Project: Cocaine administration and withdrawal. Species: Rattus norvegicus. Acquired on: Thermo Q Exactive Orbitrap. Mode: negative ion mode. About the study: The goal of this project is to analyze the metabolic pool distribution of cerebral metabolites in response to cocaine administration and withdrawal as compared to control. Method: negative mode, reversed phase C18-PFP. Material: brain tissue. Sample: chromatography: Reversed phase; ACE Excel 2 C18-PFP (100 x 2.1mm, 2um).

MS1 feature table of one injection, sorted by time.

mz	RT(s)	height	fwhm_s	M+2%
846.3	364	1.4e4	7	-
804.5	364	1.3e4	5	-
676.4	364	1.2e4	4	-
795.3	364	9.3e3	10	-
681.0	364	8.7e3	6	-
372.4	364	7.1e3	6	-
787.7	364	6.8e3	6	-
137.0	364	6.2e3	7	-
239.2	364	6.1e3	7	-
940.3	364	6.0e3	4	-
945.9	364	1.9e4	4	-
942.2	364	1.5e4	9	-
953.1	364	1.5e4	6	-
886.2	364	1.4e4	7	-
167.0	364	1.3e4	2	-
721.5	364	1.2e4	5	-
848.5	364	1.1e4	4	-
974.6	364	6.2e3	5	-
879.5	365	2.6e4	5	-
970.8	365	1.8e4	4	-
836.7	365	1.7e4	8	-
945.3	365	1.3e4	3	-
758.9	365	1.3e4	4	-
954.9	365	1.3e4	4	-
635.4	365	1.2e4	7	-
960.3	365	1.0e4	10	-
994.0	365	8.8e3	5	-
249.2	365	8.0e3	8	-
895.6	365	8.0e3	5	-
803.0	365	7.9e3	3	-
449.4	365	7.4e3	4	-
901.7	365	3.0e4	4	-
343.3	365	2.5e4	2	-
298.4	365	1.7e4	3	-
868.2	365	1.7e4	7	-
254.3	365	1.6e4	3	-
972.7	365	1.3e4	4	-
370.4	365	1.1e4	7	-
964.3	365	1.1e4	2	-
774.6	365	1.0e4	7	-
